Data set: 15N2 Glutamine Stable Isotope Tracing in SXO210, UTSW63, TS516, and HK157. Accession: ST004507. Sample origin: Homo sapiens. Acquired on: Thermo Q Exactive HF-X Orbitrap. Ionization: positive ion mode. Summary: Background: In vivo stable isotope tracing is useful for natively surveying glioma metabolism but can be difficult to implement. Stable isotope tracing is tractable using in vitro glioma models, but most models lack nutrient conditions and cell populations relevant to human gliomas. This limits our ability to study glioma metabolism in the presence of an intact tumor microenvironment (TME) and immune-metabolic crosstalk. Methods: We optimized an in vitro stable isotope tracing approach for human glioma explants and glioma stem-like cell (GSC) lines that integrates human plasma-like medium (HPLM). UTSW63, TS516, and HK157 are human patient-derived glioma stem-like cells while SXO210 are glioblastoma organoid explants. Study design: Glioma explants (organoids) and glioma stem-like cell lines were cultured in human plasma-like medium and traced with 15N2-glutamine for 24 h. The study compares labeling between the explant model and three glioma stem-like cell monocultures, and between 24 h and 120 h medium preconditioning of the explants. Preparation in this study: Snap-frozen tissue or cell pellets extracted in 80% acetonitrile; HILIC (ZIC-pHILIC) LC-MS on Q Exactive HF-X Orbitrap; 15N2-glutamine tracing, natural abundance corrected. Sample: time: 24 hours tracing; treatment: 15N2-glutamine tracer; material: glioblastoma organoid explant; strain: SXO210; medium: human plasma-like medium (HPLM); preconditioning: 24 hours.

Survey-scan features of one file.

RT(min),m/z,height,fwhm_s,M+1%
4.19,118.086,7.9e6,8,-
4.20,86.096,2.3e6,10,-
4.22,118.123,1.5e7,10,3
4.22,83.060,4.4e6,14,-
4.26,164.092,6.6e6,10,3
4.26,171.112,2.5e6,24,-
4.28,118.086,9.3e6,21,-
4.28,112.087,1.3e6,26,5
4.36,83.060,4.7e6,5,-
4.38,86.096,2.4e6,6,-
4.42,134.117,3.1e7,5,-
4.42,83.060,5.0e6,13,-
4.50,136.062,8.1e6,5,-
4.51,134.117,8.6e7,10,6
4.51,86.096,7.8e6,12,3
4.51,88.076,3.4e6,10,-
4.55,134.120,9.7e5,8,-
4.57,136.062,1.1e7,8,2
4.59,460.216,8.4e5,10,18
4.61,83.060,5.4e6,23,-
4.65,83.060,5.1e6,7,-
4.67,218.138,2.5e6,10,7
4.67,114.066,2.5e6,3,-
4.67,316.174,1.5e6,13,13
4.69,86.060,1.3e6,5,-
4.71,95.060,2.8e6,8,-
4.77,114.066,6.5e6,9,1
4.79,86.060,2.8e6,9,3
4.79,125.071,1.3e6,48,-
4.79,104.070,1.1e6,14,-
4.82,88.076,3.2e6,6,-
4.82,74.096,2.4e6,8,-
4.84,118.086,1.2e7,20,-
4.84,139.050,6.0e6,9,2
4.84,121.040,4.9e6,9,2
4.84,130.159,2.3e6,8,-
4.84,124.087,1.8e6,6,-
4.86,114.091,9.3e5,59,6
4.92,130.159,1.4e7,5,-
4.96,74.096,2.5e6,7,-
